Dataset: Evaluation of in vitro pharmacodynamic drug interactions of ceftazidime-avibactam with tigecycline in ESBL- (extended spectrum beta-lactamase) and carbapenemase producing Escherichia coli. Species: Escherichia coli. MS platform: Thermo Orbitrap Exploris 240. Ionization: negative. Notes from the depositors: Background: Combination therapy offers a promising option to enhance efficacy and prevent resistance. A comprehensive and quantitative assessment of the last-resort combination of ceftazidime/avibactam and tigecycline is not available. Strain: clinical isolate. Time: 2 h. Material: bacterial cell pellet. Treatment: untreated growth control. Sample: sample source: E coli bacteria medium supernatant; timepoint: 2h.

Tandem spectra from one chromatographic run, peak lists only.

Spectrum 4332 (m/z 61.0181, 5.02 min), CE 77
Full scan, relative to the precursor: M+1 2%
> 40 %:
61.0182

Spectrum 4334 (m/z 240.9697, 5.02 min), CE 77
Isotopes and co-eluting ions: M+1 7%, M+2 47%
≤ 10 %:
66.8115,94.6271,133.4032,160.1803
> 40 %:
59.0139

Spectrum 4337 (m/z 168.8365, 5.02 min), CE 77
10–40 %:
96.0723,108.0725,168.8365
> 40 %:
72.0092,152.0622

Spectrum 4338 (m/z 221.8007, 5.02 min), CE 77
≤ 10 %:
61.9887,213.9104,221.8004
> 40 %:
123.9023

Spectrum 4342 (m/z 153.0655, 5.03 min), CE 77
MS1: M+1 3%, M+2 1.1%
10–40 %:
40.0193,134.8971,139.0754
> 40 %:
109.0758,153.0655

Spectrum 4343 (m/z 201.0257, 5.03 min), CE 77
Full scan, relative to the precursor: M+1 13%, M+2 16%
≤ 10 %:
157.0362,201.0257
> 40 %:
59.0139

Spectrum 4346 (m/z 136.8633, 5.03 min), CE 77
≤ 10 %:
46.0016,88.0799,90.0959
> 40 %:
136.8630

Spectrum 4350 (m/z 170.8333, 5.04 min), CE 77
≤ 10 %:
52.9821,110.0800
10–40 %:
72.0095,73.0128,153.0663
> 40 %:
154.0690,170.8336

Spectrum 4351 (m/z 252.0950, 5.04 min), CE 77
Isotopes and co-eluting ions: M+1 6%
≤ 10 %:
74.0357
10–40 %:
72.0093
> 40 %:
153.0655,170.0921

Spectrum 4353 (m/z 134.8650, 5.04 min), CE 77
≤ 10 %:
40.9116,95.0828
> 40 %:
134.8656

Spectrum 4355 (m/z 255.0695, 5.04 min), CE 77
≤ 10 %:
62.0189,111.9184,199.0596,228.2660
> 40 %:
61.9884

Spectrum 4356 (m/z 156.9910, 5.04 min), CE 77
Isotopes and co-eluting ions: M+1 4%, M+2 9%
≤ 10 %:
40.7779
10–40 %:
45.8875,112.9227,121.3914
> 40 %:
59.0138

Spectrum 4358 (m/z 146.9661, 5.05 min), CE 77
≤ 10 %:
45.9937
> 40 %:
61.9885

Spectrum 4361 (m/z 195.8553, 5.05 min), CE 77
≤ 10 %:
45.9936,77.8768,113.9009
> 40 %:
61.9885

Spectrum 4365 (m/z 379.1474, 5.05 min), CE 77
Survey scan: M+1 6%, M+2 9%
10–40 %:
65.0987,72.0093,226.8038,247.8070
> 40 %:
153.0656,170.0922

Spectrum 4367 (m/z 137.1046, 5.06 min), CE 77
≤ 10 %:
88.0798,90.0959
> 40 %:
137.1048

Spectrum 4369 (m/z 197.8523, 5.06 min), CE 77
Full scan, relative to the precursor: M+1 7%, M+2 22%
≤ 10 %:
45.3013,72.0282,129.4601,197.8542
> 40 %:
61.9885

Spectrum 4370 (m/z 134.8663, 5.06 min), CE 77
≤ 10 %:
46.6060,48.3736,54.4793,78.7747
> 40 %:
134.8656

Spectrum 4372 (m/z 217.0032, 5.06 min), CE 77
10–40 %:
174.9929,217.0036
> 40 %:
59.0139

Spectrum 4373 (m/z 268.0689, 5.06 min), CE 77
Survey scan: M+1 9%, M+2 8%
10–40 %:
81.9364
> 40 %:
153.0657,170.0917

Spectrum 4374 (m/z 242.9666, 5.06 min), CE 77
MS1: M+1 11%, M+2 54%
≤ 10 %:
51.2793,54.8863,64.1650,101.8309,147.0181
10–40 %:
81.6567,153.0309
> 40 %:
59.0139

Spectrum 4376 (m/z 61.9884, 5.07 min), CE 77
≤ 10 %:
45.9935
> 40 %:
61.9885

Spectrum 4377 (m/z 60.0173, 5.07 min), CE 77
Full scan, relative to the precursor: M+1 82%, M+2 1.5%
> 40 %:
60.0173

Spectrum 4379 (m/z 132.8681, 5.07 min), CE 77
≤ 10 %:
53.9158,66.6336,69.3561,71.0139,73.3561,87.4444,124.5457
> 40 %:
132.8681

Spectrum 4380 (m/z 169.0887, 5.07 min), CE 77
≤ 10 %:
132.9605
10–40 %:
108.0725
> 40 %:
72.0093,152.0620,169.0880

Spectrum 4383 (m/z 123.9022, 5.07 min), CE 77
≤ 10 %:
41.0146,48.4438,76.0341
> 40 %:
123.9022

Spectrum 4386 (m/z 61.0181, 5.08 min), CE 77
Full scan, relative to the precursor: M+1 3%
> 40 %:
61.0181

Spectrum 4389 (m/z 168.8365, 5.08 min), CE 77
≤ 10 %:
54.9247,108.0726,116.1396
10–40 %:
72.0093
> 40 %:
152.0623,168.8363

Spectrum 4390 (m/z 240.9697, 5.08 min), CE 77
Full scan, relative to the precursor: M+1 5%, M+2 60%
≤ 10 %:
50.9151,183.1911
> 40 %:
59.0139

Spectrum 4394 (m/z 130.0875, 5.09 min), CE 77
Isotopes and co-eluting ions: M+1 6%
≤ 10 %:
84.0817
> 40 %:
130.0875

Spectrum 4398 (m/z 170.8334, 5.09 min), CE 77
10–40 %:
73.0125,153.0653
> 40 %:
154.0687,170.8333

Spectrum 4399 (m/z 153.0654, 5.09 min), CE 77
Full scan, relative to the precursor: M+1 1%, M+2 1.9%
> 40 %:
45.0631,78.9931,109.0755,153.0664

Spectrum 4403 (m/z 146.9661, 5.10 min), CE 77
≤ 10 %:
45.9935
> 40 %:
61.9885

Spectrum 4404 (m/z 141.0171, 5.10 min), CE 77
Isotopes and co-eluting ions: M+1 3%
> 40 %:
59.0139

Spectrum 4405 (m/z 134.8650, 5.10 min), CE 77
≤ 10 %:
67.0711,68.9562
> 40 %:
134.8656

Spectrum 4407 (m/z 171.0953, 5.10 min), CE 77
10–40 %:
72.0094,73.0125,153.0659
> 40 %:
154.0689,171.0967

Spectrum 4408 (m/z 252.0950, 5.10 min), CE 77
≤ 10 %:
52.0540,72.0093
> 40 %:
153.0660,170.0920

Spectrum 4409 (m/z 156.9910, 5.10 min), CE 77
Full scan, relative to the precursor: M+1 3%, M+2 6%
≤ 10 %:
45.3759,49.3830,53.1293,55.1139
10–40 %:
112.9229
> 40 %:
59.0140

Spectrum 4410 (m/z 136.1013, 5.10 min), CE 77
≤ 10 %:
46.0014,108.8792,112.1476
> 40 %:
136.1011

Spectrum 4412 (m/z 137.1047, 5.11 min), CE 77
≤ 10 %:
90.0959
> 40 %:
137.1048

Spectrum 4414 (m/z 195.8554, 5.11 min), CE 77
≤ 10 %:
45.9935,76.8747,102.9024,195.8551
> 40 %:
61.9884

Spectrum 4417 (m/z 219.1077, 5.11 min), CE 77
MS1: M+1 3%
≤ 10 %:
59.0138,87.4682,101.3709,195.6457
> 40 %:
137.1047

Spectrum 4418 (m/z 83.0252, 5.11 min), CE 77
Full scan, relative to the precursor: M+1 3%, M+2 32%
> 40 %:
41.0146,83.0253

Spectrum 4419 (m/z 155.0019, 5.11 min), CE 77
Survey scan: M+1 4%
> 40 %:
55.2438,60.3481,92.0133

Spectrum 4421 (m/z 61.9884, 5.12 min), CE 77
≤ 10 %:
45.9935
> 40 %:
61.9885

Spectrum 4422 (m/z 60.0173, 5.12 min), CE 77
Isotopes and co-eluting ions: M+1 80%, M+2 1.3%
> 40 %:
60.0173

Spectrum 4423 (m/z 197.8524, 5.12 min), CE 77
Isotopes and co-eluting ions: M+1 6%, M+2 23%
≤ 10 %:
45.9935,65.6495,79.3699,145.2635,197.8542
> 40 %:
61.9885

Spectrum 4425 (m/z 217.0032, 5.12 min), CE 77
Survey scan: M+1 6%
≤ 10 %:
52.0200,72.0956
10–40 %:
174.9931
> 40 %:
59.0139

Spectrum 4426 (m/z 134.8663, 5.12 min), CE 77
≤ 10 %:
73.0921
> 40 %:
134.8656

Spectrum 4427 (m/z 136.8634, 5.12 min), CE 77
10–40 %:
46.0016,90.0961
> 40 %:
136.8630

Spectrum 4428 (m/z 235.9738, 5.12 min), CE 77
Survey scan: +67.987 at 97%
10–40 %:
64.0094,114.8597,192.1163
> 40 %:
59.0140

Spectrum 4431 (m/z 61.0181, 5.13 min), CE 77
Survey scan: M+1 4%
> 40 %:
61.0182

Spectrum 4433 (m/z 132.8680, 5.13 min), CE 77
≤ 10 %:
44.3494,49.0552,57.4223,122.9040
> 40 %:
132.8680

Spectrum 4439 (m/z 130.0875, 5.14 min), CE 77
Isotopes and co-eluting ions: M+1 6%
≤ 10 %:
84.0821
> 40 %:
130.0875

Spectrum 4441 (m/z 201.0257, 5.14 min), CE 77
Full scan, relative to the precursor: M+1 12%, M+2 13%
≤ 10 %:
61.9886,157.0358,201.0255
> 40 %:
59.0139

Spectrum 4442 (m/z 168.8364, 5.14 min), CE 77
10–40 %:
72.0096
> 40 %:
152.0619,168.8364

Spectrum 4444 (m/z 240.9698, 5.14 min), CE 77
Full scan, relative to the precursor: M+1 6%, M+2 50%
≤ 10 %:
58.8383,76.0444,84.7500,91.4240,97.5166,167.7431,221.2881
> 40 %:
59.0139

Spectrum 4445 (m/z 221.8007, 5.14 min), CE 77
≤ 10 %:
92.0992,199.7697
10–40 %:
221.8008
> 40 %:
61.9884,123.9023

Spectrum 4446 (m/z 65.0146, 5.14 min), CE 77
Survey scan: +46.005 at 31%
> 40 %:
65.0146

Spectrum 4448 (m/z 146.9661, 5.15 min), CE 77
≤ 10 %:
45.9936
> 40 %:
61.9885

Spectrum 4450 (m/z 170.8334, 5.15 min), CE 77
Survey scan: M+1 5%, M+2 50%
≤ 10 %:
56.0083,73.0127,96.0296
10–40 %:
154.0689
> 40 %:
170.8338

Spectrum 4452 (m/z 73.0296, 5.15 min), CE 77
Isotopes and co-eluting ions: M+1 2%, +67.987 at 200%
> 40 %:
73.0296

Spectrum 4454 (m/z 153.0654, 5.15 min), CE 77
> 40 %:
49.8449,106.4827,126.0934

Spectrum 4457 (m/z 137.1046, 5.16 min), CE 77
≤ 10 %:
90.0958
> 40 %:
137.1048

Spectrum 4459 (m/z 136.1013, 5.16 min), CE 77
≤ 10 %:
43.6270,43.8603,112.3115
> 40 %:
136.1013

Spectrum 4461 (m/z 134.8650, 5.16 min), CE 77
≤ 10 %:
134.8939,134.9076,135.0974
> 40 %:
134.8657

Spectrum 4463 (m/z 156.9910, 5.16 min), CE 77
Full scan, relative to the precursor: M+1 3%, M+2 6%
10–40 %:
94.0902,112.9229
> 40 %:
59.0140

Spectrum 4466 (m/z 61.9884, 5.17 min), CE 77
≤ 10 %:
45.9935
> 40 %:
61.9885

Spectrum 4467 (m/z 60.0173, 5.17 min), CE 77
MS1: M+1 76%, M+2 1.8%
> 40 %:
60.0173

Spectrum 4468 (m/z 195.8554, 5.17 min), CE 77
≤ 10 %:
45.9934,50.9899,195.8552
> 40 %:
61.9885

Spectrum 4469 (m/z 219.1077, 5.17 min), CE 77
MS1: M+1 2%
≤ 10 %:
59.0142,65.9757,114.9467,154.9374,197.9926
> 40 %:
137.1048

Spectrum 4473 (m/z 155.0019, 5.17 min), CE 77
> 40 %:
41.7400,44.9848,45.1533,46.9932,52.1862,55.4188,69.4527,75.6858

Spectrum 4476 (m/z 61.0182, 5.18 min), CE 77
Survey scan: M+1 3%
> 40 %:
61.0182

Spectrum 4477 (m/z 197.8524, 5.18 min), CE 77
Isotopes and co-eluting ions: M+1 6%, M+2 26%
≤ 10 %:
45.9936,62.5609,197.8512
> 40 %:
61.9884

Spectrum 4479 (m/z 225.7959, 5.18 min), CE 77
≤ 10 %:
73.9444,104.1112,153.8670,157.9631
10–40 %:
123.9021,127.8977,225.7956
> 40 %:
125.9001

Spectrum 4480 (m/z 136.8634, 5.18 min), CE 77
10–40 %:
46.0016,90.0960
> 40 %:
136.8631

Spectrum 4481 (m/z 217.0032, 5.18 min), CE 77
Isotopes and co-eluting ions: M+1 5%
≤ 10 %:
61.0151,69.9066
10–40 %:
174.9931
> 40 %:
59.0139

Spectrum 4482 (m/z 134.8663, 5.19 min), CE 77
≤ 10 %:
43.5206,70.2657,71.2272,91.5395,95.6215
> 40 %:
134.8656

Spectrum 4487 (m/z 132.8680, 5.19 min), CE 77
≤ 10 %:
54.9035,80.2169
> 40 %:
132.8681

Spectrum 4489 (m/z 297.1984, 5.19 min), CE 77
≤ 10 %:
107.8515,233.2322
> 40 %:
137.1047

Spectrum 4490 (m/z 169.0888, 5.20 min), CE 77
10–40 %:
113.9599
> 40 %:
72.0092,152.0628,169.0899

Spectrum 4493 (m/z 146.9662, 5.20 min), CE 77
≤ 10 %:
45.9935
> 40 %:
61.9885

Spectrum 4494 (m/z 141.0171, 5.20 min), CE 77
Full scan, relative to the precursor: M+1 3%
> 40 %:
59.0139

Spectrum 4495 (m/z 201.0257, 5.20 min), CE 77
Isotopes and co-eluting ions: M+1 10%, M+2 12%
≤ 10 %:
61.9887,157.0360,201.0252
> 40 %:
59.0139

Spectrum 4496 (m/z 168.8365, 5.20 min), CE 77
≤ 10 %:
57.0654,116.9354,118.1113,156.8869
10–40 %:
119.9171,152.0627
> 40 %:
168.8363

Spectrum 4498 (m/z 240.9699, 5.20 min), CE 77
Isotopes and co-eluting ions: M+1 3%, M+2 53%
≤ 10 %:
51.1262,76.2326,81.2241,111.3042,152.8403
> 40 %:
59.0139

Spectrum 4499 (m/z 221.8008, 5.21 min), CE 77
≤ 10 %:
61.0546,221.8015
> 40 %:
61.9885,123.9022

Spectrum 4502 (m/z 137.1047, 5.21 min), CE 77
≤ 10 %:
90.0957
> 40 %:
137.1047

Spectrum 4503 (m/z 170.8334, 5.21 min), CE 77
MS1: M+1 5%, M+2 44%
≤ 10 %:
142.9027
10–40 %:
154.0691
> 40 %:
170.8335

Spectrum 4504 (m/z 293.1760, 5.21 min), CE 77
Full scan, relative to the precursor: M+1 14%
≤ 10 %:
71.0142,96.9609,124.1561,192.1158,193.1607,204.7731,293.1773
> 40 %:
220.1473,221.1550,236.1058

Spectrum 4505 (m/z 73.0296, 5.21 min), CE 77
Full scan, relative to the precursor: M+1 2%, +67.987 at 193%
≤ 10 %:
53.2516
> 40 %:
73.0296

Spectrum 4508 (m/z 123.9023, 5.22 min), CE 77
≤ 10 %:
47.4118,53.6055,58.2104,81.9824,88.3563,101.2336,108.2306,121.6951
> 40 %:
123.9023

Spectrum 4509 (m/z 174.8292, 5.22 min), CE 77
10–40 %:
46.0529,55.9026,87.9908,91.9645
> 40 %:
174.8287

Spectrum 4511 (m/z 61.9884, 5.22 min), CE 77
≤ 10 %:
45.9935
> 40 %:
61.9885

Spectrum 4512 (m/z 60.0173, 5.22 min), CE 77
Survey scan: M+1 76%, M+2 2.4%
> 40 %:
60.0173

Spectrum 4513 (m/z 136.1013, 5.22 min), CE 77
≤ 10 %:
60.9316,87.2819,88.6452,134.2135
> 40 %:
136.1012

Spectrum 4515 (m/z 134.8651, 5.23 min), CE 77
≤ 10 %:
134.8944,135.0443,135.0977
> 40 %:
134.8656

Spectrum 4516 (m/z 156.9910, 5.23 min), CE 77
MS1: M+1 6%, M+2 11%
≤ 10 %:
85.8788,100.9678
10–40 %:
112.9228
> 40 %:
59.0140

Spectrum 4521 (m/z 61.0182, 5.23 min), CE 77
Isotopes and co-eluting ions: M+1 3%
> 40 %:
61.0182

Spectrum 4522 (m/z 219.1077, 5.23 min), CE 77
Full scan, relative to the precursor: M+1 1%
≤ 10 %:
55.4418,59.0140
> 40 %:
137.1047

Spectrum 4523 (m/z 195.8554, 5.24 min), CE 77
≤ 10 %:
45.9935,61.3172,63.4145,80.6703,186.1975
> 40 %:
61.9884

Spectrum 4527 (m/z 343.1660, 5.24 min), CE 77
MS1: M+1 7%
10–40 %:
78.1660,123.5526,131.5903,154.9090,228.5789,324.1943
> 40 %:
137.1047

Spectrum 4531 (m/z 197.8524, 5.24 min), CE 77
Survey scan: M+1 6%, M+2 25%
≤ 10 %:
45.9936,48.9129,197.8535
> 40 %:
61.9885

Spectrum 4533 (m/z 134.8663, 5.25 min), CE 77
≤ 10 %:
41.0363,84.9971,95.1116
> 40 %:
134.8657

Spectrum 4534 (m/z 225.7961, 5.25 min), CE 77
≤ 10 %:
95.1005,109.1483,201.0274
10–40 %:
123.9021,127.8975,225.7956
> 40 %:
125.9002

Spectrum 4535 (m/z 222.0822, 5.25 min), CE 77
≤ 10 %:
63.9028,99.0016,166.2030
> 40 %:
61.9885,123.9023

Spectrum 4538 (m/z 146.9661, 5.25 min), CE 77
≤ 10 %:
45.9936
> 40 %:
61.9885

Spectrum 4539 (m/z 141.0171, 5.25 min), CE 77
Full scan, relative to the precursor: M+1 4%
> 40 %:
59.0139

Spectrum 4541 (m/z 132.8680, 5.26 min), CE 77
≤ 10 %:
73.9928,113.1707
> 40 %:
132.8682

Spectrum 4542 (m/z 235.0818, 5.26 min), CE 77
≤ 10 %:
177.0923
> 40 %:
59.0138,137.1048

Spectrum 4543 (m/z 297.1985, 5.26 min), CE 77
≤ 10 %:
76.1022,111.0127,236.9923
> 40 %:
137.1048

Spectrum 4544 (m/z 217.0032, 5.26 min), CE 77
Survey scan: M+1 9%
≤ 10 %:
82.9225,94.9105,217.0025
10–40 %:
174.9931
> 40 %:
59.0139

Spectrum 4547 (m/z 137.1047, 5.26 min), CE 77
≤ 10 %:
90.0959
> 40 %:
137.1048

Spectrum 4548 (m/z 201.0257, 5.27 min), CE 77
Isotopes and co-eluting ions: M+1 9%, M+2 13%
≤ 10 %:
61.9887,157.0361,201.0253
> 40 %:
59.0140

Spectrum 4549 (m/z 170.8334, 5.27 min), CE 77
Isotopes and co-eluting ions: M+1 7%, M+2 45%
≤ 10 %:
46.9500,77.9114,154.0690
> 40 %:
170.8336

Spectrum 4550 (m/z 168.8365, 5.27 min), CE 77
10–40 %:
53.8732,60.7631,67.8987,152.0624
> 40 %:
168.8368

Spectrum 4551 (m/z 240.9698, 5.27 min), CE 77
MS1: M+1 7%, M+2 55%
≤ 10 %:
117.9183,226.7621
> 40 %:
59.0139

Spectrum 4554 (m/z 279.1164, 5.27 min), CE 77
≤ 10 %:
51.9004,88.0682
10–40 %:
59.0140,279.1164
> 40 %:
137.1047
